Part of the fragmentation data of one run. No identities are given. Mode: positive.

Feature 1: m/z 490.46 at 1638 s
266.66[999] 378.72[900] 410.45[207] 409.61[185] 350.43[181] 283.99[171] 467.36[161] 472.14[156] 280.30[129] 377.33[129] 283.23[118] 396.31[92] 473.88[86] 393.22[85] 354.74[75] 370.66[74] 352.49[70] 366.11[66]

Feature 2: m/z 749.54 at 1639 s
749.35[999] 569.73[181] 669.18[173] 431.62[114] 606.31[112] 747.07[111] 576.58[87] 628.92[84] 711.15[82] 338.38[65] 302.31[64] 585.00[52] 736.71[45] 548.37[38] 721.10[33] 484.84[22]

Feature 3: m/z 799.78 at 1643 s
546.73[999] 561.26[859] 580.43[784] 656.30[725] 655.17[724] 537.37[508] 785.16[508] 604.92[503] 704.11[487] 777.31[474] 610.64[402] 585.54[392] 763.25[345] 603.56[333] 646.23[332] 628.19[330] 673.53[327] 560.17[322]

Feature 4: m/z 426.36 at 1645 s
408.99[999] 314.85[490] 382.24[385] 380.00[352] 370.38[348] 307.64[221] 166.29[206] 300.56[195] 320.50[127] 325.25[123] 318.14[109] 412.91[88] 284.73[87] 344.33[61]

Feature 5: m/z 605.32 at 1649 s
595.01[999] 492.83[906] 549.08[881] 425.62[460] 369.37[314] 605.24[259] 549.81[196] 482.88[181] 418.34[176] 306.33[157] 493.54[149] 409.10[148] 409.99[140] 513.06[119] 594.17[115] 352.65[87] 313.12[84] 201.46[84]

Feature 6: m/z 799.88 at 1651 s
598.73[999] 658.73[841] 785.93[699] 444.30[567] 506.71[495] 640.21[467] 534.04[451] 677.62[402] 729.71[395] 770.49[355] 768.38[319] 380.68[318] 604.31[292] 660.41[284] 412.89[242] 719.48[218] 595.89[209] 732.01[181]

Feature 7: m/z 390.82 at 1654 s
148.90[999] 278.66[668] 166.66[543] 260.51[152] 162.92[67] 259.59[64] 180.60[47] 112.54[38]

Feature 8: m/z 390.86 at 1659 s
148.91[999] 278.66[705] 166.69[541] 260.47[138] 112.47[54] 259.79[43] 162.96[40] 180.64[21]

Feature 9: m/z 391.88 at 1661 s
148.92[999] 278.65[810] 166.68[404] 260.38[294] 112.68[48] 162.97[41] 180.66[38] 259.18[31] 277.92[29] 149.94[26]

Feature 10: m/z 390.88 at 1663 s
148.91[999] 278.68[683] 166.70[636] 260.34[260] 162.96[44] 180.70[41] 166.05[36] 112.43[35]

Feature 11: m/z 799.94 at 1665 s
646.74[999] 800.25[818] 754.85[767] 394.44[756] 771.03[535] 317.31[459] 511.17[451] 262.41[439] 446.44[403] 380.80[364] 590.03[345] 390.73[298] 462.25[259] 524.38[206] 781.55[181] 499.81[163] 753.51[110]

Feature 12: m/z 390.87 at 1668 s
148.90[999] 278.62[637] 166.72[482] 260.54[154] 259.93[76] 112.55[53] 166.11[37] 259.12[25] 180.73[24] 162.82[20]

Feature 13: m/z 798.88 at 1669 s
560.64[999] 504.19[414] 763.42[299] 602.70[241] 777.71[211] 660.96[199] 276.40[198] 645.52[197] 790.83[170] 398.24[166] 682.31[161] 688.02[132] 770.84[118] 781.05[102] 701.73[92] 665.42[91] 753.17[91] 585.22[77]

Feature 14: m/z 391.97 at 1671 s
148.93[999] 278.63[828] 166.66[486] 260.55[202] 259.95[75] 112.54[35] 180.55[33] 149.88[33] 162.92[27] 279.74[24]

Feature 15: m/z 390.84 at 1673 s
148.89[999] 278.63[672] 166.71[441] 260.25[157] 162.97[44] 112.49[42] 180.69[37]

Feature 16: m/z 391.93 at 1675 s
148.89[999] 278.67[836] 166.66[457] 260.63[133] 260.03[118] 279.74[57] 180.54[44] 162.94[40] 112.34[37] 259.24[30] 277.65[25] 149.98[22]

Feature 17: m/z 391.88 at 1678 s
148.90[999] 278.68[792] 166.69[482] 260.48[212] 259.80[77] 162.94[62] 180.69[59] 112.67[38] 279.73[35] 277.81[27]

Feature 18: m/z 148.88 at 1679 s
116.56[999] 134.46[293] 148.64[197] 129.79[121] 101.85[81] 104.80[80] 131.07[32]

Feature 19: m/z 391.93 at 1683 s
148.90[999] 278.68[870] 166.71[461] 260.49[234] 259.76[56] 180.72[46] 149.76[43] 112.59[26] 162.88[25] 166.06[23]

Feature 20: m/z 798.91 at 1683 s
799.12[999] 523.21[596] 546.22[330] 570.90[249] 495.18[182] 353.10[166] 721.23[154] 717.33[120] 658.16[97] 687.31[84] 688.21[83] 666.99[82] 500.98[62]

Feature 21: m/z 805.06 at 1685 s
413.01[999] 413.97[994] 609.34[158] 805.12[146] 590.98[139] 761.50[83] 622.64[53] 542.41[32] 641.27[32] 769.22[32] 706.35[26] 493.04[26] 724.52[25] 747.74[23] 492.17[23] 300.74[21] 507.38[20]

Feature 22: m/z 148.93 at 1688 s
116.51[999] 134.38[318] 148.79[243] 129.87[72] 130.87[35]

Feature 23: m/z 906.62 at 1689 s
428.74[999] 358.49[527] 354.74[355] 372.52[129] 298.38[99] 906.57[82] 460.22[78] 904.70[71] 371.79[56] 325.01[55] 386.35[54] 356.56[52] 357.73[52] 282.61[51] 502.58[49] 266.91[45] 650.67[44] 284.58[40]

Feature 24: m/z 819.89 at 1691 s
706.96[999] 441.35[635] 638.91[631] 790.37[628] 799.76[602] 691.23[568] 737.80[560] 774.37[482] 791.56[458] 511.69[454] 756.51[379] 773.12[378] 624.42[310] 802.26[295] 563.91[275] 282.26[215] 769.17[173] 636.23[172]

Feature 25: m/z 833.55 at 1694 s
298.44[999] 831.73[595] 810.42[537] 814.91[497] 785.02[466] 354.71[430] 787.21[423] 833.21[411] 506.25[386] 801.27[380] 284.32[378] 641.33[366] 265.88[311] 428.72[307] 705.37[307] 415.21[278] 803.84[268] 561.84[262]

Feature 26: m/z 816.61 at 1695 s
620.97[999] 814.99[931] 783.92[670] 478.96[585] 378.77[504] 281.82[339] 678.01[305] 787.59[293] 621.61[271] 769.96[203] 334.51[170] 758.46[161] 676.36[135] 518.95[133] 504.77[124] 657.05[121] 670.68[116] 477.53[108]

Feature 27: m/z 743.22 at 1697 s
743.46[999] 560.23[739] 724.86[360] 639.71[325] 594.85[274] 629.32[273] 482.43[262] 380.87[255] 547.46[242] 699.44[214] 627.89[212] 389.31[192] 734.17[180] 202.85[158] 728.44[145] 697.22[142] 719.88[135] 643.89[127]

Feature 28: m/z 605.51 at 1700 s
549.18[999] 492.92[592] 595.01[575] 410.00[174] 418.44[131] 493.57[127] 362.57[111] 595.94[92] 369.71[85] 425.36[57] 278.70[51] 306.32[42] 482.86[41] 250.58[35] 437.07[33] 426.20[28] 368.97[24] 176.49[23]

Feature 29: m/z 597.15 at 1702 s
578.85[999] 540.97[807] 361.57[755] 354.22[706] 410.27[690] 298.08[614] 498.14[561] 448.65[511] 440.54[494] 466.47[482] 242.42[414] 483.79[253] 480.23[210] 565.00[196] 288.80[185] 408.77[161] 336.50[158] 417.27[144]

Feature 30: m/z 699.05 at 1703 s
699.11[999] 627.35[628] 653.69[274] 295.05[273] 663.15[227] 584.24[177] 603.76[155] 283.56[155] 239.59[141] 614.23[140] 238.66[137] 572.78[134] 671.19[133] 537.39[132] 645.37[119] 669.09[103] 295.86[102] 344.43[97]

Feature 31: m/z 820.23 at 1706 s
657.54[999] 562.24[794] 732.87[787] 491.55[715] 623.50[515] 801.00[507] 626.74[500] 787.34[455] 789.00[445] 492.85[442] 745.12[382] 820.00[362] 505.58[349] 504.08[340] 291.09[331] 770.90[319] 457.57[283] 624.85[268]

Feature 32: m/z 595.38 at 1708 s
595.10[999] 446.32[284] 417.59[265] 429.85[208] 501.90[175] 481.45[163] 482.59[162] 402.73[149] 464.09[132] 350.28[127] 434.28[121] 415.65[117] 563.22[110] 472.89[92] 518.77[87] 459.51[78] 578.36[78] 550.78[70]

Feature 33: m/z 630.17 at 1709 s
630.13[999] 598.33[629] 361.73[476] 436.82[450] 507.59[392] 534.95[360] 611.91[326] 620.74[317] 478.96[310] 579.14[177] 594.62[162] 390.96[161] 488.80[142] 353.25[105] 597.08[85] 518.04[80] 368.65[56] 491.78[37]

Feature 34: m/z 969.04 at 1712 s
735.16[999] 941.36[841] 901.25[574] 715.17[379] 772.23[305] 489.10[285] 538.09[197] 608.09[195] 967.38[176] 601.93[128] 550.17[117] 925.51[104] 898.29[91] 580.25[79] 494.92[71] 951.32[68] 784.19[59] 679.26[57]

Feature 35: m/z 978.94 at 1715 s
979.32[999] 925.72[529] 932.62[197] 497.21[193] 783.80[154] 960.06[146] 588.37[145] 943.50[144] 961.39[143] 775.37[125] 629.50[89] 947.15[62] 936.87[45] 793.16[43] 951.09[40] 907.68[36] 941.39[24]

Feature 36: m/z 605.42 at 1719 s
549.07[999] 493.04[712] 594.99[679] 418.32[140] 409.92[129] 362.20[112] 482.77[111] 596.07[99] 351.71[90] 425.57[84] 605.27[65] 464.22[59] 257.63[55] 370.84[52] 437.20[44] 306.56[41] 297.82[40] 573.09[30]

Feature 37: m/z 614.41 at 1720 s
568.85[999] 462.81[293] 456.81[208] 387.18[172] 611.92[169] 610.52[148] 278.52[140] 418.63[132] 250.32[127] 505.03[127] 483.58[95] 501.83[91] 458.27[87] 314.44[83] 313.49[76] 378.45[76] 575.98[76] 464.86[70]

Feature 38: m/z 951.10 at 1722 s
950.75[999] 599.00[576] 918.98[510] 933.61[476] 756.23[408] 760.12[365] 655.00[343] 559.90[326] 772.00[286] 919.60[262] 531.36[251] 573.93[240] 809.00[236] 784.10[236] 915.87[229] 788.23[222] 905.08[218] 681.84[214]

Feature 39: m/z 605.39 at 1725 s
594.95[999] 549.12[875] 492.95[763] 410.07[402] 418.34[213] 493.58[212] 596.06[150] 482.96[124] 605.13[99] 417.35[72] 425.44[70] 362.43[69] 369.67[55] 278.50[50] 249.39[44] 414.15[43] 353.99[40] 258.70[39]

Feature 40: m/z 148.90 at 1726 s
116.64[999] 148.92[696] 134.51[428] 130.56[87] 87.73[38] 146.51[35] 73.75[31]

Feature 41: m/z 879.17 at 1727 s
879.46[999] 734.07[751] 746.98[465] 832.67[425] 808.81[395] 487.08[376] 354.63[375] 495.79[332] 765.75[307] 386.62[291] 488.75[254] 624.30[223] 852.41[210] 802.31[205] 790.16[196] 860.79[170] 571.03[161] 607.44[160]

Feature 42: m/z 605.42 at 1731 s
549.15[999] 493.02[674] 594.98[638] 418.21[159] 409.93[151] 482.77[125] 362.42[103] 369.48[91] 596.00[74] 605.11[71] 305.75[66] 353.94[60] 576.51[54] 315.17[41] 416.53[37] 550.33[32] 410.59[31] 363.14[31]

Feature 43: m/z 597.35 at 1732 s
579.09[999] 485.10[680] 466.58[462] 541.08[419] 354.55[398] 298.24[363] 410.70[356] 242.36[319] 595.67[252] 597.46[165] 297.38[158] 484.28[147] 417.36[139] 177.74[128] 440.55[125] 401.91[124] 187.01[118] 594.52[115]

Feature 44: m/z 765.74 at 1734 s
765.63[999] 653.95[983] 458.73[890] 633.91[830] 735.28[705] 690.87[514] 708.77[500] 349.65[362] 717.42[334] 707.95[302] 450.48[285] 374.71[253] 471.06[211] 692.00[193] 653.33[143] 541.12[92] 748.35[78]

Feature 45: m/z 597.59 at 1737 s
354.43[999] 578.95[788] 466.79[635] 242.43[503] 540.99[425] 298.45[394] 410.73[390] 541.66[349] 484.73[343] 361.80[330] 410.09[266] 595.86[240] 579.97[178] 186.41[174] 467.85[164] 417.90[161] 483.85[158] 448.07[158]

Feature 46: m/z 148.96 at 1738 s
116.49[999] 134.55[759] 148.87[692] 115.31[178] 130.64[174] 120.92[143] 122.94[94] 72.51[51]

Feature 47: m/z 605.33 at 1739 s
549.12[999] 595.00[877] 492.93[551] 362.39[173] 410.00[143] 493.60[119] 417.93[102] 596.15[71] 425.82[53] 464.63[52] 572.87[46] 354.10[44] 361.59[42] 346.77[39] 250.30[35] 352.47[30] 380.50[29] 305.49[29]

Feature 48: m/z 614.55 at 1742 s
568.96[999] 544.70[368] 361.67[360] 430.36[305] 499.69[298] 576.02[272] 418.05[249] 462.67[235] 375.83[202] 569.87[197] 502.05[172] 610.90[167] 426.37[158] 344.69[147] 558.21[134] 264.59[120] 570.99[114] 481.07[113]

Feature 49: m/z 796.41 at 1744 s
779.22[999] 788.40[856] 796.15[815] 644.35[664] 600.71[621] 730.72[615] 666.11[612] 760.15[598] 496.21[426] 630.39[374] 502.42[362] 790.86[298] 584.08[282] 699.68[252] 577.10[217] 497.00[208] 670.38[185] 764.79[159]

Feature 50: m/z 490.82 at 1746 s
378.69[999] 266.72[757] 266.03[141] 472.36[94] 377.24[92] 394.12[72] 248.70[56] 442.40[45] 436.36[43] 377.96[42] 283.91[41] 473.97[30] 480.37[28] 364.49[28] 342.75[26] 316.94[26] 435.00[22] 335.89[21]

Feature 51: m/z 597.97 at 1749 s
541.23[999] 578.94[778] 354.85[464] 580.07[284] 410.21[271] 466.78[269] 354.01[263] 484.49[260] 298.28[229] 485.25[191] 595.32[182] 467.74[167] 372.21[165] 242.38[156] 298.95[131] 186.50[131] 410.98[129] 361.92[110]

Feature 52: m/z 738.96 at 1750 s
580.20[999] 543.31[537] 581.10[333] 720.48[291] 579.58[249] 644.41[238] 693.33[195] 528.25[172] 714.40[141] 547.01[119] 727.44[113] 622.18[110] 623.85[84] 555.95[78] 682.81[72] 608.76[66] 703.25[66] 329.75[60]

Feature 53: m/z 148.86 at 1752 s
116.49[999] 148.92[913] 134.43[587] 130.57[163] 147.00[153] 101.60[118] 87.71[104] 129.15[88] 136.30[37]

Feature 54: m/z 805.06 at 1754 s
414.02[999] 413.05[796] 787.20[110] 805.05[97] 682.75[60] 609.75[45] 600.75[44] 758.07[40] 609.07[40] 378.53[38] 786.07[34] 775.43[31] 742.14[26] 768.09[25] 777.32[24]

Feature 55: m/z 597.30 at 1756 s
578.93[999] 354.42[854] 298.53[729] 466.71[579] 541.06[554] 484.99[396] 242.40[284] 410.21[276] 372.23[271] 484.29[175] 297.63[153] 483.55[141] 448.47[113] 241.55[112] 353.47[107] 464.41[104] 439.01[101] 579.91[101]

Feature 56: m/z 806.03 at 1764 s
759.20[999] 413.08[959] 413.97[812] 806.27[754] 576.53[518] 788.24[406] 558.59[393] 491.78[393] 760.51[322] 551.63[311] 787.32[296] 771.27[286] 494.51[265] 465.08[236] 770.30[223] 624.77[192] 414.94[191] 566.67[175]

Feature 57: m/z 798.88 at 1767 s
558.27[999] 799.20[983] 776.65[600] 685.09[344] 732.36[268] 730.29[255] 361.41[195] 705.41[170] 719.76[157] 630.09[134] 600.22[130] 760.66[111] 744.34[107] 631.30[102] 762.20[85] 598.20[46]

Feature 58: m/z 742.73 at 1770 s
644.35[999] 630.11[948] 680.93[648] 368.35[600] 646.13[562] 523.59[559] 387.21[518] 547.17[494] 441.17[491] 412.18[466] 699.17[462] 721.39[416] 584.08[414] 609.63[390] 424.12[387] 697.00[385] 642.17[382] 713.65[357]

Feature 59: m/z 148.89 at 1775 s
116.58[999] 148.89[742] 134.48[407] 115.84[109] 146.48[44] 101.71[40] 106.91[37] 132.89[33] 130.33[24] 121.86[20]

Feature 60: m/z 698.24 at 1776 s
602.09[999] 698.15[937] 409.92[756] 640.17[625] 226.75[586] 682.27[534] 680.45[516] 625.69[490] 503.14[461] 428.17[446] 658.89[442] 370.17[418] 298.48[417] 456.10[411] 238.51[380] 516.55[306] 653.30[275] 617.86[266]

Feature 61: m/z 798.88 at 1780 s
762.26[999] 559.75[479] 788.73[399] 476.88[387] 284.01[364] 617.89[316] 641.43[291] 665.07[270] 753.90[252] 743.01[242] 787.29[241] 628.69[191] 771.24[183] 780.51[163] 534.23[160] 754.63[146] 760.26[137] 649.54[131]

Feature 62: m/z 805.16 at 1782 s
413.11[999] 414.02[611] 787.02[228] 573.77[97] 759.13[93] 803.59[85] 687.05[76] 538.13[72] 680.47[72] 533.21[70] 686.11[66] 769.11[58] 610.16[58] 631.51[54] 685.16[48] 692.83[47] 265.00[45] 466.91[44]

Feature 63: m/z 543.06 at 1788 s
475.44[999] 425.93[782] 524.84[472] 260.63[422] 362.51[402] 410.14[387] 534.53[385] 314.50[379] 330.84[325] 430.78[296] 392.45[295] 454.61[291] 426.62[282] 543.12[281] 419.29[268] 406.37[261] 530.51[260] 415.26[252]

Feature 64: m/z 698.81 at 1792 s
584.96[999] 677.52[804] 602.68[745] 502.89[652] 680.46[638] 491.95[525] 311.56[464] 644.94[443] 528.96[425] 299.55[383] 595.02[355] 627.26[345] 224.60[343] 469.80[338] 586.83[330] 473.59[312] 514.89[311] 585.71[298]

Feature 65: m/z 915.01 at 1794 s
914.64[999] 523.88[804] 719.19[711] 912.74[596] 893.06[491] 845.85[353] 295.34[349] 634.21[345] 361.91[320] 911.31[304] 915.35[249] 897.52[231] 826.42[228] 502.16[211] 581.11[201] 588.33[196] 541.55[191] 896.18[180]

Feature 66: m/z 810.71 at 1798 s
811.05[999] 801.06[726] 792.01[674] 615.12[584] 656.38[480] 698.04[449] 760.06[424] 774.16[346] 500.98[298] 747.27[296] 355.00[244] 562.15[238] 809.21[204] 585.80[177] 777.12[159] 246.38[138] 672.17[124] 783.24[110]

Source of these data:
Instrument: LCQ Advantage
Sample: treatment: taurolithocholic acid (TLCA); run type: medium control
Project: Biofilm inhibitor taurolithocholic acid alters colony morphology, specialized metabolism, and virulence of Pseudomonas aeruginosa
Keywords: Bile acids, biofilms, taurolithocholic acid
Accession: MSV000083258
